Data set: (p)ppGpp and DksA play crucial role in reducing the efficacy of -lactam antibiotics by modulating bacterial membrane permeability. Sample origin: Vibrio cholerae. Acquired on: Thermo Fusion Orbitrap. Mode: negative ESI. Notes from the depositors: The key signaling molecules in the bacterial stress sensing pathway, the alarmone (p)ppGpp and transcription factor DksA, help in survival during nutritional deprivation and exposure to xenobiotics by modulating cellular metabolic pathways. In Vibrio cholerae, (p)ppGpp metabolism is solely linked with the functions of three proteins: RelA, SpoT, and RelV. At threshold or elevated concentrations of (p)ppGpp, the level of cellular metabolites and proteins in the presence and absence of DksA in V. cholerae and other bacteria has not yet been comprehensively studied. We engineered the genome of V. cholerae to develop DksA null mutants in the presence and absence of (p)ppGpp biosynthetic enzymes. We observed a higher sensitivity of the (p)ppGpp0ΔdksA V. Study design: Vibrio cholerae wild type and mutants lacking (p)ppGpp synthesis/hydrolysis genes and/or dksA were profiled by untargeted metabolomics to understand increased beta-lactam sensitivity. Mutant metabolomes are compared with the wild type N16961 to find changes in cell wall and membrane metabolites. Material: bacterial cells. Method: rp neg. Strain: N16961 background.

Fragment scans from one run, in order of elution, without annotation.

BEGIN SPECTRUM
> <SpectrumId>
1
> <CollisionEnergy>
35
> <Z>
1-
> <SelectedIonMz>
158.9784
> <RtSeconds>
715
#m/z (Th)	INTENSITY
68.9954	0.196
70.9984	0.054
86.9934	0.110
97.9816	0.043
102.9885	1.000
112.9851	0.074
130.9834	0.668
END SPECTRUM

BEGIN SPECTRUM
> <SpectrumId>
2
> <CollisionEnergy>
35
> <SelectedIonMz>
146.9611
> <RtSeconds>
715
#m/z (Th)	INTENSITY
61.9881	1.000
END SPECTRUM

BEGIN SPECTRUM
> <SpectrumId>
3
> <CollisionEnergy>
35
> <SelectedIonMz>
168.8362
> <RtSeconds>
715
#m/z (Th)	INTENSITY
65.0425	0.097
82.9538	0.155
137.8191	0.080
156.0277	0.097
168.8360	1.000
END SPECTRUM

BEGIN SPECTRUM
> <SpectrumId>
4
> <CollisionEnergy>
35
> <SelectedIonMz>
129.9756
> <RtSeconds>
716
#m/z (Th)	INTENSITY
61.9881	1.000
END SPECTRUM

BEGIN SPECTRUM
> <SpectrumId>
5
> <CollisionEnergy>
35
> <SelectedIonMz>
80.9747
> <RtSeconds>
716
#m/z (Th)	INTENSITY
66.2458	0.943
77.2501	0.999
77.2996	1.000
END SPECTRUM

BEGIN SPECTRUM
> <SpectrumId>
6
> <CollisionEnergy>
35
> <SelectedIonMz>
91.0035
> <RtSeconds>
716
#m/z (Th)	INTENSITY
53.6837	0.928
56.1134	0.879
66.2071	0.803
66.8738	1.000
71.1366	0.848
81.1688	0.910
87.8216	0.856
END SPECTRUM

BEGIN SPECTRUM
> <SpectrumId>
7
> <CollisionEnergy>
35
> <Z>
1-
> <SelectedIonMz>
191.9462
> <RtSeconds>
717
#m/z (Th)	INTENSITY
61.9881	1.000
163.9506	0.103
END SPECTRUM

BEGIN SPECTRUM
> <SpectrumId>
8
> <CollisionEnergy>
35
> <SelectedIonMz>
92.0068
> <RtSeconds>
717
#m/z (Th)	INTENSITY
50.1394	0.732
51.0921	0.863
56.5846	0.870
63.6642	0.777
71.8013	0.657
82.7147	0.828
85.7835	0.623
87.6410	1.000
END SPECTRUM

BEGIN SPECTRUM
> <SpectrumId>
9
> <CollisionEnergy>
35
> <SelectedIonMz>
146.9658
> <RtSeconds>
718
#m/z (Th)	INTENSITY
61.9881	1.000
END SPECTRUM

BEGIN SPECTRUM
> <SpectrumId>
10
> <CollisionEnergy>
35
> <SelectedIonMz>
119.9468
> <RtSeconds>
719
#m/z (Th)	INTENSITY
50.7921	0.034
50.8948	0.032
59.0035	0.032
61.9881	1.000
77.5931	0.034
84.6782	0.037
93.4649	0.033
115.7210	0.036
END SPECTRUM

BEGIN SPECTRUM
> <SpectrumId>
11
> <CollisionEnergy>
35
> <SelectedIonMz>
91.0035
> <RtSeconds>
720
#m/z (Th)	INTENSITY
71.0564	0.891
80.4608	1.000
88.2630	0.999
END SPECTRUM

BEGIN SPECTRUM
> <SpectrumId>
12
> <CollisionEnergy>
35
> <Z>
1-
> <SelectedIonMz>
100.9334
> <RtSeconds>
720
#m/z (Th)	INTENSITY
50.3938	0.893
51.9605	0.980
54.1224	1.000
78.1063	0.928
78.3924	0.834
79.8561	0.881
82.8003	0.905
END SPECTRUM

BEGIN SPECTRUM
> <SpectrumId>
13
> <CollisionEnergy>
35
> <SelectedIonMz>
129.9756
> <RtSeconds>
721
#m/z (Th)	INTENSITY
61.9881	1.000
END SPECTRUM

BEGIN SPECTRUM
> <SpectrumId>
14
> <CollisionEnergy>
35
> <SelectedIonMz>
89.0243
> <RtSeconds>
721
#m/z (Th)	INTENSITY
53.0337	0.170
59.0441	0.184
83.9606	0.191
84.0860	0.163
89.0240	1.000
END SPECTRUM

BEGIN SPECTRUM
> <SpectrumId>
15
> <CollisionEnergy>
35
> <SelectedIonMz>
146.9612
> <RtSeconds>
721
#m/z (Th)	INTENSITY
61.9881	1.000
END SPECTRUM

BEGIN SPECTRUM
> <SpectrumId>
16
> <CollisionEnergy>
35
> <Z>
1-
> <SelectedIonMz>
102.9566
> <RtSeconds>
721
#m/z (Th)	INTENSITY
60.0609	1.000
64.6233	0.960
66.3725	0.830
70.4903	0.800
90.5552	0.835
END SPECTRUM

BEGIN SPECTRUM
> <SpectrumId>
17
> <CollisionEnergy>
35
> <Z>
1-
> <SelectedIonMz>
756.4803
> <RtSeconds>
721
#m/z (Th)	INTENSITY
140.0115	0.042
253.2171	1.000
254.2207	0.031
255.2328	0.333
688.4920	0.369
END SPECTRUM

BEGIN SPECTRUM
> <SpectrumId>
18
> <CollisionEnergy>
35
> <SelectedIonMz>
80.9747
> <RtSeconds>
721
#m/z (Th)	INTENSITY
52.6626	0.954
52.9990	0.860
61.0782	1.000
END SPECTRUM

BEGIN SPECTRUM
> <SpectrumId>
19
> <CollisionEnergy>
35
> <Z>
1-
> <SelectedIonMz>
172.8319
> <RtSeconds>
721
#m/z (Th)	INTENSITY
67.0357	0.050
128.8776	0.163
149.9787	0.064
149.9992	0.094
150.0062	0.078
172.8303	1.000
END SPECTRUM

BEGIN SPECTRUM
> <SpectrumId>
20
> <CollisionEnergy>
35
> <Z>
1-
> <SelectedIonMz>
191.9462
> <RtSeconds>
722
#m/z (Th)	INTENSITY
61.9881	1.000
163.9508	0.079
END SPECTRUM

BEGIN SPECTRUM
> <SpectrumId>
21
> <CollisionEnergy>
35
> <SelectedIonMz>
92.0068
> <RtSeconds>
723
#m/z (Th)	INTENSITY
66.3553	1.000
76.1219	0.875
87.2575	0.900
END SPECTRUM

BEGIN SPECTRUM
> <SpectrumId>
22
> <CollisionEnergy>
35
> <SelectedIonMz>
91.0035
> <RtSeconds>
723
#m/z (Th)	INTENSITY
51.0245	0.847
66.9664	0.944
76.0037	1.000
77.0358	0.927
END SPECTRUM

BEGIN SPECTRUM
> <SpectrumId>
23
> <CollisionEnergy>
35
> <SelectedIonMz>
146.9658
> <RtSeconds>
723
#m/z (Th)	INTENSITY
61.9881	1.000
END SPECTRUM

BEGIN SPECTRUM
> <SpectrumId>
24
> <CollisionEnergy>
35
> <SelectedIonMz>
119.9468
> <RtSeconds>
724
#m/z (Th)	INTENSITY
52.6869	0.035
57.9294	0.031
59.7673	0.037
61.9881	1.000
86.5073	0.033
109.4337	0.033
END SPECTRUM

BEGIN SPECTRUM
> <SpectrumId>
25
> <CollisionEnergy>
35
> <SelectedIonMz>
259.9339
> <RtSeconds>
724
#m/z (Th)	INTENSITY
61.9881	1.000
80.0123	0.037
163.9509	0.108
191.9463	0.351
223.8381	0.040
END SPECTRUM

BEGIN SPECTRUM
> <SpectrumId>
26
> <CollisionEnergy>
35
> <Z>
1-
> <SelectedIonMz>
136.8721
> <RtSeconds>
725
#m/z (Th)	INTENSITY
51.0566	0.368
68.9599	0.406
84.8843	0.395
93.0342	1.000
94.9180	0.413
99.1062	0.381
END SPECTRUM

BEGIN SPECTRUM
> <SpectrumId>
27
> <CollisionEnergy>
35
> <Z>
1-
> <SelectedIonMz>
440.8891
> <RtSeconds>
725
#m/z (Th)	INTENSITY
61.9881	0.058
67.0783	0.044
77.1033	0.037
82.0907	0.043
87.1152	0.048
94.9752	0.039
104.9586	0.042
146.9608	0.538
149.9778	0.042
149.9848	0.043
149.9982	0.061
150.0055	0.048
150.0189	0.057
168.9889	0.042
174.9559	1.000
178.1647	0.043
214.9779	0.047
260.7607	0.046
278.9806	0.042
304.9137	0.679
311.1682	0.121
316.9829	0.069
END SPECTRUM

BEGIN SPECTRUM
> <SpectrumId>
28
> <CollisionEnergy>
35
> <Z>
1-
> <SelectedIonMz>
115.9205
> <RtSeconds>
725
#m/z (Th)	INTENSITY
62.3828	0.057
64.4978	0.055
80.9163	0.056
92.6964	0.066
99.9255	1.000
108.2933	0.063
115.9204	0.735
END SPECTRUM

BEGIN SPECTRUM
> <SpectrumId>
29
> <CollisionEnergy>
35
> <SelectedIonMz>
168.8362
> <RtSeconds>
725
#m/z (Th)	INTENSITY
52.0272	0.123
80.9931	0.134
126.8441	0.110
168.8361	1.000
END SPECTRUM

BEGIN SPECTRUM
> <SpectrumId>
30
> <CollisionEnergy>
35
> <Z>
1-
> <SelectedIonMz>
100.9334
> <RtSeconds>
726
#m/z (Th)	INTENSITY
59.0589	0.979
60.3401	0.936
64.7787	1.000
END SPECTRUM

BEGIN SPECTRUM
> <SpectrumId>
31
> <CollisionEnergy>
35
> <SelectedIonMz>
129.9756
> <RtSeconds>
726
#m/z (Th)	INTENSITY
61.9881	1.000
END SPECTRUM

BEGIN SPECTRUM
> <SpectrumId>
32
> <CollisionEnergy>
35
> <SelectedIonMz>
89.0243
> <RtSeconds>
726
#m/z (Th)	INTENSITY
51.7119	0.165
53.9299	0.203
75.1957	0.183
75.7554	0.195
89.0242	1.000
END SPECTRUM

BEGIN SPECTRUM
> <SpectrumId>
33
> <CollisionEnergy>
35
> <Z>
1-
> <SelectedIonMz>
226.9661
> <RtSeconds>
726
#m/z (Th)	INTENSITY
86.9934	0.150
89.0910	0.065
92.9953	0.269
102.9885	0.452
103.9664	0.068
130.9834	1.000
142.9922	0.320
158.9781	0.389
162.9983	0.100
171.9442	0.066
END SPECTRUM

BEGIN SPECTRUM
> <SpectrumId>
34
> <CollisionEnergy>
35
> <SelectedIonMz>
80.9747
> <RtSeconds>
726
#m/z (Th)	INTENSITY
56.5723	1.000
60.2351	0.823
61.5989	0.866
63.1617	0.763
72.4867	0.859
END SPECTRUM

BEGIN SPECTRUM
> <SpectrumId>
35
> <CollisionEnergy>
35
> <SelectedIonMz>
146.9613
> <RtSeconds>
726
#m/z (Th)	INTENSITY
61.9881	1.000
END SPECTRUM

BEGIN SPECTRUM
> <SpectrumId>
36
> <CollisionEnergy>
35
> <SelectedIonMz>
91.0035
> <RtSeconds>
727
#m/z (Th)	INTENSITY
62.2854	1.000
78.2228	0.759
78.7133	0.879
88.2088	0.780
END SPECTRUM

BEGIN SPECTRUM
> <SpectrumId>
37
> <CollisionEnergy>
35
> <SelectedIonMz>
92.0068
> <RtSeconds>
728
#m/z (Th)	INTENSITY
54.0540	0.820
54.2417	0.815
54.5907	0.745
59.8597	1.000
68.1683	0.957
81.9289	0.817
82.3846	0.930
END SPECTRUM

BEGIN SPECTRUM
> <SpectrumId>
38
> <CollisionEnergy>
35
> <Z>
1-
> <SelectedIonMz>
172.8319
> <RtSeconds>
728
#m/z (Th)	INTENSITY
80.0614	0.150
87.0610	0.141
104.9536	0.195
113.0391	0.156
123.1622	0.138
128.8775	0.292
166.1220	0.157
170.9868	0.166
172.8302	1.000
END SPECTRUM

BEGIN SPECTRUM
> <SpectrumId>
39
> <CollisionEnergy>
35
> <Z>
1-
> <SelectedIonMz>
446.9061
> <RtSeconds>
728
#m/z (Th)	INTENSITY
146.9609	0.310
158.9788	0.036
174.9559	1.000
242.9435	0.227
311.1693	0.050
END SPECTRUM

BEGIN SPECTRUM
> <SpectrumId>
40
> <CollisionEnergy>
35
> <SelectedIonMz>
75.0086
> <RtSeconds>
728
#m/z (Th)	INTENSITY
57.9060	0.320
67.1265	0.334
71.0976	0.281
75.0083	1.000
END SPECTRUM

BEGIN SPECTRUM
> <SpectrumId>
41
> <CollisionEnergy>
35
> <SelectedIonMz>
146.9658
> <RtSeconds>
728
#m/z (Th)	INTENSITY
61.9881	1.000
END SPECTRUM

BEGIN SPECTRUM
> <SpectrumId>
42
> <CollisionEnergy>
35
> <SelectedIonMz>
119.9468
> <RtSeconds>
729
#m/z (Th)	INTENSITY
57.9063	0.040
61.9881	1.000
62.8998	0.045
110.9905	0.046
END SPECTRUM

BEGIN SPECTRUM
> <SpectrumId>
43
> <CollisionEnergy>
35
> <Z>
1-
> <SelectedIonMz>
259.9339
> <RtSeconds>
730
#m/z (Th)	INTENSITY
61.9881	1.000
163.9510	0.153
189.1714	0.047
191.9462	0.247
END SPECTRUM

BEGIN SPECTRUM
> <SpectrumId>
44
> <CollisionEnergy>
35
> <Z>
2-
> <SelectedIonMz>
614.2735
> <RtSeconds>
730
#m/z (Th)	INTENSITY
51.8675	0.065
60.2402	0.067
61.9880	0.214
68.9165	0.078
78.9589	0.349
84.1579	0.067
86.2640	0.068
87.4232	0.067
89.1497	0.076
89.2725	0.073
89.6804	0.074
96.9694	0.183
101.7736	0.064
170.6295	0.078
173.5417	0.094
174.9558	0.345
253.2171	1.000
254.2201	0.149
255.2330	0.565
267.0160	0.071
346.0553	0.464
389.3397	0.078
453.1752	0.077
459.6052	0.072
614.2753	0.330
773.1554	0.076
875.9714	0.095
929.5468	0.078
END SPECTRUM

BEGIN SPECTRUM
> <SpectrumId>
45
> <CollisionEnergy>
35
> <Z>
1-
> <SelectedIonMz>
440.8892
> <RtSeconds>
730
#m/z (Th)	INTENSITY
61.9879	0.053
146.9609	0.472
174.9559	1.000
197.0089	0.054
238.2883	0.055
304.9137	0.642
END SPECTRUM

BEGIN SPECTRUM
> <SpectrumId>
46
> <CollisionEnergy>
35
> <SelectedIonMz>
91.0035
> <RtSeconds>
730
#m/z (Th)	INTENSITY
58.7164	0.750
60.5259	0.851
63.6054	1.000
66.8196	0.668
72.7574	0.680
85.2528	0.793
END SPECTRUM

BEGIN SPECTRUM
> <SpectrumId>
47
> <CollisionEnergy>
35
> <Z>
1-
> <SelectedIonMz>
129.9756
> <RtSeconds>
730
#m/z (Th)	INTENSITY
61.9881	1.000
END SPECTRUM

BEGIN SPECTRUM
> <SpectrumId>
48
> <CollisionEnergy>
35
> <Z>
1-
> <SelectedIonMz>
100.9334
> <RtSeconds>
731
#m/z (Th)	INTENSITY
52.6721	0.760
54.6971	0.954
56.5508	0.798
58.1335	0.806
64.4038	1.000
96.0999	0.792
END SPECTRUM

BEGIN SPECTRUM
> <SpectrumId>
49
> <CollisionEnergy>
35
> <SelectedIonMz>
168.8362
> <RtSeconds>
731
#m/z (Th)	INTENSITY
60.9604	0.305
115.9242	0.277
134.1295	0.299
168.8357	1.000
END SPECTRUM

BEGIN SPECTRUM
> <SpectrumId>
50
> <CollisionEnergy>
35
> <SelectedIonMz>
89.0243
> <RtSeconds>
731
#m/z (Th)	INTENSITY
50.4770	0.168
51.7854	0.163
89.0243	1.000
END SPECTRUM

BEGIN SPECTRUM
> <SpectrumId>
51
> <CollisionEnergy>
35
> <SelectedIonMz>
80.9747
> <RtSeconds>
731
#m/z (Th)	INTENSITY
60.0755	1.000
66.8079	0.799
67.6791	0.875
68.8560	0.903
END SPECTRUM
